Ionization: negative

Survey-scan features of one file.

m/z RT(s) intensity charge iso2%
250.871 864 8.1e0 - -
200.859 864 2.7e1 - -
136.891 865 1.3e1 - -
134.898 865 2.2e1 - -
113.928 866 2.2e1 - -
299.265 866 8.1e0 - -
742.487 867 4.6e1 - -
707.474 867 4.1e1 - -
755.434 867 1.9e1 - -
144.927 867 5.9e1 - -
169.878 868 1.1e1 - -
325.189 869 3.0e1 - -
1133.880 869 7.1e0 - -
451.349 869 2.1e1 - -
477.209 869 9.1e0 - -
118.932 870 1.9e1 - -
145.922 870 1.1e1 - -
112.990 870 2.2e1 - -
329.138 870 1.8e1 - -
146.932 870 1.2e1 - -
145.934 870 1.1e1 - -
485.288 871 3.7e1 - -
418.804 871 1.0e1 - -
714.200 872 7.7e0 - -
199.856 872 4.1e1 - -
831.517 872 1.4e1 - -
698.509 872 1.4e1 - -
174.870 873 2.9e1 - -
114.940 874 2.7e1 - -
743.474 874 2.2e1 - -
184.865 874 1.0e1 - -
707.476 875 5.0e1 - -
655.434 876 5.4e1 - -
113.929 876 2.1e1 - -
925.245 876 1.3e1 - -
451.343 877 2.9e1 - -
134.897 877 2.6e1 - -
136.894 877 1.5e1 - -
101.934 878 2.8e1 - -
216.856 878 2.3e1 - -
656.424 878 1.8e1 - -
742.471 878 4.7e1 - -
118.929 878 1.8e1 - -
137.013 879 1.7e1 - -
274.789 879 1.4e1 - -
102.941 879 2.7e1 - -
713.193 879 1.6e1 - -
176.867 880 1.6e1 - -
128.936 880 8.4e0 - -
708.486 880 2.9e1 - -
410.243 880 6.7e0 - -
293.184 881 1.0e1 - -
485.298 881 3.1e1 - -
409.249 881 2.6e1 - -
129.942 881 6.1e0 - -
199.858 882 4.4e1 - -
169.876 882 9.1e0 - -
742.500 883 4.7e1 1 -
190.858 883 1.0e1 - -
698.496 883 1.9e1 - -
176.864 883 1.8e1 - -
172.872 883 1.1e1 - -
102.935 884 2.5e1 - -
142.942 884 1.3e1 - -
283.790 884 1.2e1 - -
174.867 884 3.6e1 - -
199.855 885 4.6e1 - -
451.335 885 2.9e1 - -
815.496 885 1.6e1 - -
325.189 886 2.6e1 - -
184.868 886 1.6e1 - -
773.471 886 8.1e0 - -
113.927 886 1.8e1 - -
137.012 886 1.6e1 - -
169.881 886 9.1e0 - -
729.562 886 8.1e0 - -
465.347 887 2.7e1 - -
683.505 887 1.7e1 - -
200.860 887 5.3e1 - -
708.471 888 3.4e1 - -
572.442 888 1.3e1 - -
145.925 888 1.0e1 - -
102.953 888 7.1e0 - -
142.931 889 1.3e1 - -
134.901 889 2.5e1 - -
102.934 889 2.2e1 - -
1119.915 889 1.5e1 - -
276.792 889 1.1e1 - -
192.932 890 9.1e0 - -
112.988 890 2.9e1 - -
137.012 891 1.1e1 - -
529.733 891 1.0e1 - -
705.474 892 2.5e1 - -
837.475 893 1.4e1 - -
113.932 893 2.4e1 - -
102.938 894 2.4e1 - -
925.219 894 1.4e1 - -
485.290 894 3.9e1 - -
1121.887 895 8.1e0 - -
686.503 895 1.4e1 - -
101.937 896 4.1e1 - -
325.186 896 3.5e1 - -
697.504 896 3.2e1 - -
118.928 896 2.1e1 - -
293.187 896 1.1e1 - -
172.874 896 1.1e1 - -
713.193 896 1.9e1 - -
200.863 897 5.7e1 - -
145.927 897 1.3e1 - -
197.867 898 1.4e1 - -
705.468 898 2.6e1 - -
201.859 898 1.9e1 - -
293.183 899 1.4e1 - -
1120.889 899 1.4e1 - -
901.720 899 1.1e1 - -
708.486 900 3.5e1 - -
174.869 901 3.6e1 - -
1133.887 901 1.6e1 - -
275.788 901 1.4e1 - -
452.353 901 1.3e1 - -
685.501 902 3.1e1 - -
198.870 902 1.4e1 - -
799.463 902 8.1e0 - -
134.896 902 3.1e1 - -
118.930 902 2.6e1 - -
485.296 903 3.7e1 - -
451.340 903 3.6e1 - -
376.721 903 1.3e1 - -
299.778 903 1.2e1 - -
572.437 903 1.1e1 - -
272.798 903 1.9e1 - -
293.188 903 1.4e1 - -
742.487 904 4.7e1 - -
708.478 904 4.1e1 - -
134.900 904 2.4e1 - -
713.194 904 2.2e1 - -
697.499 905 2.9e1 - -
201.859 905 1.8e1 - -
325.191 906 3.7e1 - -
815.528 906 2.1e1 - -
189.853 906 1.6e1 - -
698.529 906 1.5e1 - -
925.239 907 2.1e1 - -
465.345 908 3.6e1 - -
390.717 908 1.7e1 - -
185.872 908 1.1e1 - -
146.931 908 8.7e0 - -
700.494 908 1.1e1 - -
184.870 909 2.4e1 - -
197.861 909 2.2e1 - -
1134.847 909 1.6e1 - -
127.930 909 9.1e0 - -
283.789 909 2.3e1 - -
190.863 909 1.7e1 - -
102.939 911 2.2e1 - -
218.855 911 1.2e1 - -
708.476 911 5.1e1 - -
201.860 911 2.5e1 - -
805.630 911 2.4e1 - -
684.478 911 1.4e1 - -
114.938 912 5.0e1 - -
719.579 912 1.6e1 - -
293.181 912 1.4e1 - -
325.190 912 3.9e1 - -
725.539 912 1.4e1 - -
174.866 913 3.3e1 - -
1119.893 913 2.9e1 - -
272.800 913 2.7e1 - -
831.510 913 1.8e1 - -
214.871 913 1.7e1 - -
125.932 913 5.4e1 - -
376.721 913 1.5e1 - -
437.352 914 1.7e1 - -
1119.867 914 3.3e1 - -
979.794 914 2.5e1 - -
743.475 915 3.0e1 - -
572.433 915 1.6e1 - -
467.337 915 1.1e1 - -
390.706 915 2.2e1 - -
274.793 916 4.5e1 - -
174.870 916 3.8e1 - -
102.938 916 2.6e1 - -
217.865 916 2.0e1 - -
101.935 917 5.7e1 - -
452.344 917 1.8e1 - -
383.710 917 1.4e1 - -
685.495 917 3.6e1 - -
283.794 917 2.6e1 - -
714.199 917 1.6e1 - -
325.195 918 3.5e1 - -
966.825 918 1.6e1 - -
842.377 918 1.3e1 - -
641.416 918 3.7e1 - -
176.865 918 1.8e1 - -
486.300 918 1.7e1 - -
216.856 919 5.8e1 - -
184.871 919 2.8e1 - -
276.789 919 2.2e1 - -
127.932 919 1.3e1 - -
709.480 920 2.5e1 - -
